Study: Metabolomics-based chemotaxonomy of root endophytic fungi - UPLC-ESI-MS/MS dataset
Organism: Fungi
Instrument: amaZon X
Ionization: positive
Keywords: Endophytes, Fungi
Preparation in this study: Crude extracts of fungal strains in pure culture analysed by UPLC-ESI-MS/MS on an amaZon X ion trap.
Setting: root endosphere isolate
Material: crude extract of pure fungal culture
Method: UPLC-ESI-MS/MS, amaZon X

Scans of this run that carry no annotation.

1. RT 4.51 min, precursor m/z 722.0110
720.3269=1.000
706.2549=0.054
705.5038=0.074
705.3132=0.340
704.6736=0.043
704.3710=0.842
703.2099=0.045
633.8661=0.056
577.4535=0.044
577.2512=0.217
576.2653=0.483
575.3275=0.195
574.3556=0.073
574.1418=0.195
414.1985=0.213
413.1278=0.114
412.0908=0.104
396.1385=0.062

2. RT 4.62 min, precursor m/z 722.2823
720.3874=0.151
705.3871=0.043
704.3957=0.179
578.4474=0.048
578.2558=0.069
577.3738=0.048
577.2328=0.327
576.2682=1.000
442.9907=0.047
442.1201=0.049
415.1204=0.167
414.2605=0.086
414.0689=0.225
397.0204=0.047
396.0998=0.056

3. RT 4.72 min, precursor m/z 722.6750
705.1417=0.079
703.8655=0.048
677.3578=0.067
664.8347=0.059
577.2351=0.210
576.5853=0.071
576.2991=1.000
470.8398=0.070
467.0845=0.052
465.9681=0.076
439.8663=0.070
432.8966=0.060
415.0576=0.060
414.1466=0.381
402.9281=0.072
398.1595=0.063
396.1313=0.060
377.1780=0.062

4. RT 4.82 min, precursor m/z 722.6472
706.1529=0.278
705.3281=0.544
705.0598=0.285
704.5815=0.317
704.3259=0.466
702.7744=0.254
691.0844=0.440
666.1791=0.276
601.0843=0.290
593.9594=0.242
576.4608=0.275
576.2259=1.000
557.3983=0.354
544.0221=0.317
523.1478=0.370
413.9852=0.335
397.1092=0.302
378.1081=0.499

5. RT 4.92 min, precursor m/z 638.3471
621.9525=0.046
620.9784=0.326
619.9612=1.000
602.9691=0.094
601.9755=0.216
558.9351=0.050
557.9688=0.197
540.9512=0.074
539.9233=0.150
522.9368=0.085
503.8596=0.044
477.8497=0.041

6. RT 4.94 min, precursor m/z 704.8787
689.3079=0.058
670.0752=0.053
560.2954=0.100
559.2604=0.224
558.4318=0.042
558.2446=0.434
397.0725=0.082
396.0836=0.197
381.1386=0.171
380.1537=0.493
379.1400=0.734
378.1158=0.149
365.1664=0.252
364.1377=1.000

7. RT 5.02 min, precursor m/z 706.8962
562.2742=0.078
561.2620=0.450
560.4708=0.173
560.3027=1.000
399.1742=0.121
398.2088=0.410
380.1821=0.064

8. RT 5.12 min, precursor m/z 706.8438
562.2638=0.122
561.2459=0.405
560.2906=1.000
399.1688=0.081
398.1600=0.354
380.1463=0.047

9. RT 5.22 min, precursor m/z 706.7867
562.2881=0.108
561.2511=0.449
560.2589=1.000
399.1157=0.094
398.1646=0.414
380.1306=0.082

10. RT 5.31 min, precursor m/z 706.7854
562.3210=0.133
561.2698=0.456
560.5569=0.055
560.2799=1.000
399.0853=0.068
398.1369=0.380
380.1371=0.040

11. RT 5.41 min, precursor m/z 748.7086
732.2724=0.096
731.1933=0.111
729.1841=0.099
689.4047=0.508
688.3401=1.000
618.3370=0.199
603.3070=0.130
602.2878=0.398
590.1990=0.157
589.2756=0.273
588.2365=0.808
562.1779=0.147
561.2076=0.391
560.2379=0.742
427.1673=0.180
399.2037=0.154
398.1072=0.310
381.2289=0.105

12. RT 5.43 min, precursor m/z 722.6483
706.3946=0.209
704.2962=1.000
703.2095=0.144
691.2424=0.247
687.3340=0.151
673.3351=0.136
663.5838=0.135
661.1025=0.337
576.3781=0.240
576.1680=0.434
575.3068=0.680
566.0530=0.134
560.3347=0.142
454.1469=0.327
381.3029=0.266
335.8033=0.244
273.9278=0.198
265.1309=0.210

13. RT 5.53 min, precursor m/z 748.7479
730.1243=0.821
729.2388=0.972
697.2275=0.709
693.8980=0.419
688.4786=0.764
686.0223=0.426
646.2099=0.513
628.3658=0.803
603.3658=0.510
602.1981=0.497
599.9906=0.391
582.9906=0.597
560.2745=1.000
497.0969=0.932
469.3701=0.657
431.9279=0.519
398.9115=0.930
398.1844=0.852

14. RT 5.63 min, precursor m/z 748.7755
689.4758=0.049
688.3588=0.076
604.4095=0.067
603.3007=0.348
602.3149=1.000
526.2035=0.055
387.9723=0.046
386.9807=0.181
386.0317=0.174
384.9640=0.825
380.0743=0.054

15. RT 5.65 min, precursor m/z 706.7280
703.8976=0.187
690.1479=0.338
689.0547=0.270
687.9689=0.312
672.0117=0.163
638.1837=0.128
605.0649=0.190
561.2667=0.275
560.2676=1.000
484.8297=0.138
482.7646=0.119
448.9093=0.181
446.8675=0.191
430.7948=0.229
403.8664=0.137
398.9024=0.193
398.1588=0.495
380.2697=0.114

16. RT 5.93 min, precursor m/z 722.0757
705.3177=0.123
704.3163=0.177
703.3506=1.000
623.3204=0.163
576.3032=0.094
440.0845=0.084
415.0372=0.283
413.0563=0.214
402.8948=0.073
395.0881=0.428
389.1158=0.100
377.2202=0.133
376.9677=0.165
329.0217=0.111
250.9361=0.112
237.0804=0.077
230.1020=0.122
213.0193=0.100

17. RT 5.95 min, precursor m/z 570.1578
555.8978=1.000
552.9487=0.175
550.9791=0.147
541.0215=0.916
526.0835=0.617
355.9890=0.397

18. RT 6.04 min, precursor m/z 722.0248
705.2639=0.410
704.1520=0.957
703.3806=1.000
702.2105=0.328
700.9603=0.495
690.1527=0.236
671.2433=0.294
658.2095=0.232
644.2094=0.235
577.2296=0.351
396.9723=0.545
334.9279=0.408
313.0217=0.283
298.9594=0.229
273.9904=0.535
265.0219=0.338
253.1029=0.354
236.9906=0.301

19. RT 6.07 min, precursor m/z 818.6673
801.1570=0.084
800.3976=0.057
800.1482=0.078
799.5281=0.055
799.2742=0.165
782.2471=0.055
781.2610=0.052
707.4088=0.096
706.4366=0.259
705.3954=0.456
704.3630=1.000
672.3832=0.057
561.3629=0.056
560.2147=0.137
458.9311=0.056
402.9583=0.050
398.9907=0.059
382.9559=0.054

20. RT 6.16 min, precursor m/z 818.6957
801.2051=0.074
799.2520=0.171
784.3408=0.074
783.3507=0.082
783.2013=0.299
782.3074=1.000
781.5894=0.064
781.2922=0.086
779.2397=0.062
706.3332=0.125
705.3707=0.347
704.5775=0.072
704.3493=0.977
672.4077=0.073
561.9227=0.072
443.7575=0.066
398.0830=0.066
352.0322=0.061

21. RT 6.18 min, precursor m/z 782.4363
766.2918=0.250
765.4388=0.119
765.2443=0.500
764.3078=1.000
763.2459=0.215
746.1931=0.113
623.1471=0.071
615.0118=0.087
614.0557=0.109
557.0157=0.128
482.5813=0.073
420.8187=0.069
418.9007=0.095
417.8752=0.159
416.9117=0.240
401.9262=0.090
389.0117=0.100
381.9048=0.103

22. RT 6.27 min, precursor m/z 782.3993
766.2719=0.436
765.3973=0.453
765.2010=0.527
764.4286=0.495
764.2449=1.000
763.2361=0.828
679.1783=0.193
667.0610=0.194
642.2707=0.197
612.0221=0.200
455.9905=0.193
420.1123=0.214
418.9387=0.356
418.2174=0.194
417.9605=0.317
404.8153=0.276
402.9964=0.364
388.8879=0.201

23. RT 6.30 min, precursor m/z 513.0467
496.8873=0.327
496.1466=0.264
494.9591=0.233
493.9428=0.299
493.0490=0.792
483.1331=0.521
475.0219=0.372
468.9594=0.456
455.8340=0.214
443.8654=0.338
442.8970=0.523
425.0217=0.408
403.1200=0.275
402.9864=0.348
388.0406=0.649
386.9902=0.214
330.9589=0.234
313.0032=1.000

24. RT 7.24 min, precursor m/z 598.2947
579.8746=0.079
570.9875=0.059
570.7844=0.067
569.8571=0.190
569.0107=0.068
568.8931=0.318
567.8083=0.219
566.9714=0.067
556.8303=0.069
555.9248=0.980
554.9046=1.000
553.8986=0.079
540.8030=0.092
529.8983=0.075
397.8077=0.064
374.0531=0.091
344.8359=0.111
270.8255=0.138

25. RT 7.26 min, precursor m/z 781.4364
763.2740=0.128
762.2551=0.299
761.2407=0.739
760.2559=0.593
639.2112=0.190
638.1769=0.134
557.0105=0.212
556.0194=0.291
438.6610=0.105
420.9500=0.324
419.9515=0.220
418.9442=1.000
417.9655=0.120
416.9549=0.301
398.9250=0.140
397.9590=0.219
372.9337=0.160
279.0081=0.429

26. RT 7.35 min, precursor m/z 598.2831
596.0848=0.107
580.9856=0.056
569.0594=0.385
568.8326=0.478
557.2727=0.055
555.7966=0.619
554.8322=1.000
536.1167=0.171
506.0841=0.182
442.1166=0.166
409.9276=0.120
376.8028=0.136
344.8344=0.179
280.8036=0.215
271.9280=0.138
270.8027=0.095
264.1469=0.121
226.9591=0.180

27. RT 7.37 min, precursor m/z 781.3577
765.1846=0.078
764.2255=0.226
763.3687=0.071
763.2101=0.707
762.4102=0.087
762.2444=1.000
761.7435=0.059
745.2368=0.057
737.0332=0.050
613.2153=0.046
612.9636=0.088
541.8665=0.057
510.5221=0.051
491.9322=0.231
490.0029=0.389
418.9725=0.123
418.2458=0.048
384.9414=0.150

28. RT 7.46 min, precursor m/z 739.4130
723.1313=0.495
722.3488=0.576
722.1417=0.499
720.1332=0.837
719.4905=0.694
704.4445=0.457
703.3054=1.000
687.4597=0.727
653.2123=0.413
599.5568=0.695
599.2029=0.660
484.1154=0.602
462.0600=0.807
461.0228=0.533
423.8032=0.487
413.9620=0.353
369.8665=0.348
360.8663=0.603

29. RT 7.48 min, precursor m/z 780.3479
764.0995=0.388
763.2526=0.940
762.3447=0.313
762.1666=1.000
761.2551=0.962
760.3226=0.305
638.2099=0.260
449.5052=0.586
436.9433=0.247
434.9494=0.279
433.9492=0.389
430.8684=0.521
418.9426=0.252
400.8863=0.268
382.9647=0.533
338.1191=0.425
321.8346=0.264
275.8979=0.339

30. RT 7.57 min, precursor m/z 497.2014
481.1378=0.266
479.0926=1.000
477.9596=0.100
477.0550=0.885
460.9926=0.099
460.5536=0.130
447.0203=0.066
442.9907=0.101
438.9596=0.156
437.1156=0.211
411.0049=0.291
392.9902=0.105
387.0484=0.218
371.8981=0.134
371.0125=0.162
341.1033=0.185
298.8651=0.064
185.1155=0.075

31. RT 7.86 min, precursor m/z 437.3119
407.1357=0.110
400.9593=0.182
385.1467=0.077
377.0529=0.103
360.8967=0.148
332.8656=0.139
303.8976=0.126
302.9578=1.000
291.1149=0.066
282.9594=0.095
280.9391=0.330
279.9279=0.108
266.9442=0.094
265.0535=0.132
251.0527=0.080
186.9473=0.274
175.1779=0.071
159.1467=0.107

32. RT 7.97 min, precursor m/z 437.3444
416.9988=0.240
403.0219=0.442
377.0220=0.569
338.8761=0.761
305.9277=0.417
304.8657=0.469
303.1076=0.841
302.7639=1.000
280.9909=0.500
280.2219=0.189
279.8969=0.631
278.8451=0.275
266.9593=0.475
262.9280=0.230
255.9923=0.365
212.9279=0.186
184.8964=0.319
168.8973=0.305

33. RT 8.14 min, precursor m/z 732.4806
715.2576=0.226
714.3527=0.457
713.3567=0.226
697.4240=0.184
696.3344=0.262
686.3033=0.207
603.4564=0.197
591.0924=0.186
575.2948=0.367
484.0844=0.229
463.8974=0.201
438.9592=0.164
384.0572=0.265
382.9416=0.205
370.9106=0.257
319.1091=0.304
318.0941=1.000
301.1780=0.192

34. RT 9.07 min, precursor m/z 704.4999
688.2423=0.190
687.4424=1.000
686.2598=0.344
685.2890=0.304
672.3333=0.254
669.2870=0.178
660.0876=0.409
605.9990=0.396
590.2731=0.285
579.3971=0.180
574.2103=0.462
566.2405=0.281
441.0216=0.218
437.9590=0.199
422.8968=0.200
407.8968=0.406
402.3031=0.269
354.9281=0.179

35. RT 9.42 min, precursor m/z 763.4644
746.0556=0.354
744.2501=0.326
727.1572=0.254
720.2142=0.560
719.2467=0.880
703.8341=0.238
691.9926=0.226
691.0795=0.514
681.2077=1.000
666.1455=0.267
652.6466=0.230
553.1276=0.295
491.9595=0.247
467.1653=0.316
465.0798=0.583
448.0541=0.284
275.0533=0.246
246.7472=0.282

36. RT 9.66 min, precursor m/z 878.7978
862.7222=0.625
861.5551=0.448
861.3324=0.549
860.2469=1.000
859.3396=0.851
842.4351=0.562
841.4888=0.750
812.4288=0.510
787.3275=0.740
779.6784=0.577
759.1166=0.460
704.3160=0.493
693.2406=0.661
623.2968=0.557
597.4281=0.501
549.1768=0.408
531.8038=0.539
480.1438=0.604

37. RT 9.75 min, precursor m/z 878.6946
862.6154=0.568
861.4022=1.000
856.9623=0.500
842.4941=0.373
824.4911=0.544
656.3344=0.384
600.3658=0.502
548.1722=0.982
537.9907=0.429
525.1780=0.480
481.1256=0.788
471.0842=0.626
467.0532=0.647
452.9809=0.524
446.8905=0.404
418.9055=0.469
352.1156=0.549
345.9600=0.580

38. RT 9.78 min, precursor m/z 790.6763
774.4425=0.367
773.4321=1.000
772.4025=0.481
771.4957=0.421
770.6469=0.308
761.4615=0.583
757.2134=0.448
736.3030=0.271
703.2096=0.424
680.1467=0.267
665.4594=0.239
651.2729=0.249
565.2409=0.292
502.1154=0.259
483.1339=0.339
479.0231=0.234
327.2718=0.304
326.2224=0.687

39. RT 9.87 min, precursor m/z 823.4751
806.4342=0.396
805.3344=0.268
804.5324=0.145
804.3403=0.325
770.2670=0.227
769.3088=0.296
751.2679=0.320
740.1437=0.171
695.3019=0.197
678.3275=0.156
677.2286=0.244
623.1692=1.000
570.1770=0.120
569.0815=0.290
551.1617=0.167
477.1353=0.165
423.0457=0.195
368.9474=0.137

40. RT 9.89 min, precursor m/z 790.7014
773.2887=1.000
772.4011=0.724
772.1302=0.512
771.5266=0.356
754.5230=0.397
754.2244=0.442
753.3322=0.360
716.6783=0.339
709.2821=0.709
703.4395=0.298
644.9282=0.327
608.4908=0.367
497.0213=0.636
494.0290=0.502
437.0846=0.296
425.0368=0.583
409.0221=0.318
347.9161=0.325

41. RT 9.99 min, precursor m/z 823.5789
806.3101=0.597
805.2732=0.754
804.4467=1.000
787.3233=0.547
786.4603=0.567
783.4849=0.387
777.3577=0.422
770.3224=0.453
752.2327=0.414
693.8668=0.490
657.3162=0.707
569.0711=0.709
551.1420=0.697
545.1213=0.360
477.0728=0.578
424.0025=0.491
422.9961=0.484
349.9493=0.743

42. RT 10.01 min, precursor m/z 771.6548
755.2819=0.471
754.4014=0.423
753.4167=1.000
752.6664=0.527
752.4439=0.943
734.3651=0.352
691.3104=0.414
690.2589=0.377
689.4576=0.421
689.1515=0.437
688.2476=0.796
686.3500=0.646
685.2617=0.417
547.1783=0.334
515.0686=0.393
514.0642=0.707
507.2581=0.331
507.0183=0.464

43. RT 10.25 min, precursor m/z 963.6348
945.4449=0.100
926.3914=0.094
921.3758=0.110
920.3930=0.649
919.4542=1.000
892.3402=0.190
891.3462=0.382
763.3763=0.111
746.3107=0.140
745.2554=0.173
711.0925=0.074
695.3773=0.105
691.2196=0.090
641.2793=0.174
623.1873=0.095
617.1169=0.121
495.0011=0.083
477.1447=0.072

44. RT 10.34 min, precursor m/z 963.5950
946.4165=0.949
945.5400=0.847
928.5560=0.576
927.5396=1.000
926.4371=0.460
921.3951=0.591
920.3459=0.691
919.4352=0.899
910.4852=0.494
890.3449=0.412
880.3562=0.390
858.4594=0.381
842.3521=0.368
704.3037=0.461
520.1306=0.373
518.0986=0.419
458.1467=0.380
395.0201=0.489

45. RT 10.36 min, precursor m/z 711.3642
709.4285=0.174
694.3608=0.077
693.4635=0.135
692.8135=0.117
692.3337=0.191
685.3340=0.082
682.2625=0.102
673.4772=0.087
638.3341=0.090
631.5226=0.071
628.4868=0.112
591.5529=0.101
519.0540=0.076
483.9592=0.070
464.8965=0.093
461.9906=0.091
398.9696=0.112
366.9971=1.000

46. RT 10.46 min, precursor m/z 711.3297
709.6420=0.328
709.4183=0.433
695.4446=1.000
694.1467=0.410
693.1783=0.520
691.5256=0.526
679.3429=0.383
678.3919=0.422
599.2936=0.625
597.4173=0.267
555.0846=0.409
547.4279=0.385
496.2405=0.478
469.2719=0.682
453.0845=0.319
439.9304=0.283
410.9283=0.429
382.9912=0.250

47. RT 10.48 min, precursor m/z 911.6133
894.6188=0.458
893.4587=0.441
893.2702=0.385
892.5196=0.463
892.3057=0.406
876.4933=0.285
874.5085=0.597
864.4133=0.473
850.5228=0.271
781.4142=0.334
625.3390=0.311
484.0458=0.331
469.0860=0.473
468.0973=0.390
467.0816=1.000
451.1531=0.268
450.1140=0.259
411.0831=0.288

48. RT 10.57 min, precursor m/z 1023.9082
971.4167=0.170
970.4412=0.357
969.4655=0.334
952.4498=0.273
951.4297=0.460
878.4680=0.244
877.4782=0.292
825.4099=0.165
824.3633=0.485
823.3847=1.000
770.3120=0.276
769.2797=0.416
677.2546=0.303
624.2327=0.292
623.2685=0.793
570.1689=0.173
569.1384=0.293
423.0151=0.182

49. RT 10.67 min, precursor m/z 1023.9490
1014.6258=0.272
1006.6511=0.375
1005.3926=0.312
1004.3115=0.492
970.4652=0.299
969.4459=0.473
951.4191=0.302
940.3890=0.322
895.3533=0.383
877.3133=0.385
824.3331=0.460
823.3221=1.000
770.2980=0.478
769.3757=0.558
677.3157=0.341
624.1140=0.480
623.2280=0.415
622.9813=0.287

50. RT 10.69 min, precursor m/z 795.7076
781.3670=0.575
779.5491=0.285
778.7756=0.398
778.4144=0.529
777.4363=0.812
776.3350=0.763
764.3347=0.433
761.3750=0.333
759.4827=0.624
716.6156=0.443
713.1160=0.321
685.2433=0.320
615.2717=0.380
614.2978=0.587
613.1990=1.000
563.2094=0.291
463.8971=0.287
458.9600=0.357

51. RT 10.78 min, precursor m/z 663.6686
647.3362=0.393
646.4167=0.289
645.3853=0.438
644.3245=0.366
636.1778=0.185
609.2798=0.232
607.2343=0.281
583.1744=0.243
551.2034=0.580
539.1163=0.234
524.4907=0.204
495.1569=0.277
481.0959=1.000
458.9909=0.345
406.1361=0.208
371.0233=0.373
365.0894=0.505
244.8967=0.192

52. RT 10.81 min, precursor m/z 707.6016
691.4702=0.819
690.4936=0.838
688.3826=1.000
674.1780=0.894
639.2091=0.718
583.2720=0.853
550.9902=0.671
549.9950=0.691
534.1780=0.581
525.0261=0.925
464.9940=0.710
451.9594=0.513
434.8347=0.598
428.2456=0.517
390.8967=0.528
377.1742=0.704
373.9859=0.887
264.2094=0.483

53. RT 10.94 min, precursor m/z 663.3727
645.3142=0.272
644.2944=1.000
610.3892=0.211
607.3214=0.281
604.2407=0.160
551.1886=0.598
549.1531=0.173
506.2142=0.116
502.1464=0.123
489.1584=0.287
448.9290=0.136
442.0949=0.197
406.0396=0.241
388.9907=0.127
364.0420=0.858
333.9178=0.349
300.0298=0.311
190.9907=0.153

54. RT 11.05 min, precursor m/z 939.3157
921.4552=0.112
921.2144=0.140
920.5063=0.153
919.6969=0.077
911.6272=0.086
903.3291=0.097
896.5682=0.075
872.2838=0.078
854.2606=0.090
497.1265=0.094
495.0776=0.091
483.1506=0.111
482.2474=0.085
482.0500=0.271
481.0858=1.000
480.0881=0.155
479.0537=0.183
477.1060=0.081

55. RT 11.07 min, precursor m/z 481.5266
464.4026=0.159
464.0832=0.217
463.1380=0.673
462.0380=0.180
438.1963=0.252
409.8969=0.170
356.1027=0.342
355.2364=0.410
354.9553=1.000
320.9279=0.245

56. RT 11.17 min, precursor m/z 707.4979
690.6019=0.092
689.4736=0.115
688.7766=0.108
688.3649=0.098
688.1310=0.111
666.2093=0.088
663.3069=0.090
645.2717=0.063
623.1943=0.062
589.2255=0.083
588.5048=0.109
588.2730=0.289
587.3372=1.000
565.2719=0.064
516.2405=0.079
418.2717=0.074
408.2118=0.074
242.9921=0.062

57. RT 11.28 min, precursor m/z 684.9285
668.5984=0.133
668.2745=0.057
667.5748=0.743
666.6306=1.000
648.4885=0.145
630.4810=0.052

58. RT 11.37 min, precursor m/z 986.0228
969.6632=0.356
969.4481=0.700
968.5323=1.000
967.5922=0.984
966.6849=0.758
966.3087=0.489
966.0642=0.423
951.4553=0.343
897.5855=0.444
856.3573=0.461
853.4922=0.341
790.5253=0.494
657.4130=0.393
560.0845=0.369
557.0775=0.375
555.9650=0.422
541.9973=0.557
395.2719=0.371

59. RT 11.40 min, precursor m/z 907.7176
890.5540=0.191
889.4283=0.152
888.5270=0.114
870.4053=0.112
825.3906=0.127
625.5175=0.176
570.3933=0.089
484.0763=0.245
483.1225=0.849
482.0702=0.473
481.0837=1.000
480.0956=0.129
467.0120=0.271
465.1610=0.557
463.0879=0.103
462.0091=0.103
449.0796=0.098
447.0815=0.159

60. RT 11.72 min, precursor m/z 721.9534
704.4482=0.066
703.5226=0.163
702.4914=0.085
640.2533=0.040
483.1478=0.088
392.0641=0.086
391.1091=0.191
314.1247=0.163
313.1205=1.000

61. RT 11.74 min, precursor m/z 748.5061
731.3582=0.183
730.4171=0.090
729.4744=0.219
728.3187=0.100
703.4621=0.069
674.3502=0.141
662.3047=0.078
645.2948=0.070
631.3243=0.077
591.2926=0.076
511.9712=0.070
511.0759=0.328
510.0341=1.000
452.0533=0.106
436.4590=0.083
400.9803=0.074
388.9554=0.077
271.7984=0.076

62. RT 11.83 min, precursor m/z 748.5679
746.4841=0.603
734.9001=0.344
732.3345=0.360
731.4434=0.896
730.4732=0.587
729.3548=1.000
715.2797=0.363
670.3668=0.369
667.4445=0.308
648.0538=0.419
647.2411=0.515
568.5081=0.314
543.1669=0.568
531.0845=0.360
511.0547=0.466
493.1488=0.336
428.9907=0.335
422.9840=0.323

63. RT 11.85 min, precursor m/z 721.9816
705.4106=0.167
703.4233=0.470
702.3984=0.448
688.4141=0.232
685.5441=0.146
676.1008=0.302
675.2507=1.000
647.3229=0.205
622.8038=0.183
581.3094=0.178
564.1370=0.270
563.1012=0.196
545.8618=0.184
545.1078=0.519
523.2536=0.161
397.1299=0.273
395.0198=0.147
385.0531=0.144

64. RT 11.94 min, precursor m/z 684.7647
668.4999=0.132
667.5556=0.429
666.5838=1.000
665.7297=0.046
649.6411=0.046
648.5461=0.091

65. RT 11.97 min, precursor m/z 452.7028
382.8644=0.117
353.6779=0.113
337.1781=0.326
314.1732=0.046
312.6898=0.097
312.2368=1.000
311.0862=0.385
162.9900=0.140

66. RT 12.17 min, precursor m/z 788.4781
771.5331=1.000
770.5240=0.550
769.4760=0.593
769.2482=0.615
768.4373=0.759
722.3430=0.376
715.4846=0.372
705.2968=0.260
686.9598=0.490
676.5160=0.353
670.7780=0.274
664.2250=0.513
608.4212=0.577
564.1472=0.252
531.2743=0.296
506.2097=0.350
354.9906=0.296
354.0772=0.405

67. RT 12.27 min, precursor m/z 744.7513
728.2174=0.468
727.4696=0.648
726.9462=0.352
726.4466=0.562
725.3349=0.457
709.3334=0.383
708.5504=0.296
669.4281=0.312
663.3036=0.415
659.2684=0.264
602.4819=1.000
600.0530=0.352
463.0769=0.654
462.0530=0.459
352.7422=0.382
339.0394=0.403
303.0218=0.295
300.1899=0.307

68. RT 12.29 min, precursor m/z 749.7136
734.5764=0.099
733.4330=0.165
732.6270=0.143
732.4116=0.222
731.5724=0.193
730.5212=0.255
730.0912=0.101
719.4799=0.108
709.2753=1.000
671.4920=0.154
669.3553=0.118
668.3665=0.359
666.3343=0.086
639.3500=0.116
595.4592=0.093
577.2351=0.133
510.2299=0.188
467.1486=0.089

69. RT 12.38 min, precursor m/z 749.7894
733.4454=0.381
732.4785=0.661
732.1415=0.187
731.4265=0.372
730.5381=0.372
718.4872=0.180
709.3037=1.000
701.4283=0.235
669.2306=0.190
667.1990=0.159
619.2105=0.148
563.2289=0.205
561.2509=0.245
505.0709=0.179
465.0063=0.169
451.1770=0.180
407.0218=0.167
313.9594=0.147

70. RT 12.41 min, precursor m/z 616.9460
607.2120=0.183
599.3425=0.160
598.4724=0.098
598.3241=0.383
571.1619=0.094
558.3033=0.105
542.4910=0.108
506.2414=0.082
402.9255=0.082
395.1181=0.107
393.0533=0.121
377.1781=0.102
360.0875=0.574
339.2113=0.091
317.0844=0.087
302.1491=0.163
301.0777=1.000
243.1157=0.085

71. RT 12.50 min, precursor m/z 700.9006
684.5953=0.228
683.7097=0.163
683.4924=0.436
682.5734=1.000
681.3809=0.109
665.3137=0.133
664.6521=0.132
664.4302=0.231
647.5248=0.088
569.0468=0.077
531.1680=0.062
527.1973=0.073
521.1157=0.059
484.2980=0.061
481.0615=0.110
424.1697=0.100
418.9751=0.120
402.1081=0.089

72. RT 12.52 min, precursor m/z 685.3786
668.5927=0.143
667.6174=0.583
666.6273=1.000
649.5734=0.089
648.6025=0.113
282.0588=0.040

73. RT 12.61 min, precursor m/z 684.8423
668.5696=0.130
667.5772=0.593
666.6241=1.000
649.6140=0.052
648.6780=0.117

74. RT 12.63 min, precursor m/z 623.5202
513.0670=0.054
512.0208=0.316
511.0777=1.000
495.0695=0.050
494.0730=0.133
493.0783=0.196
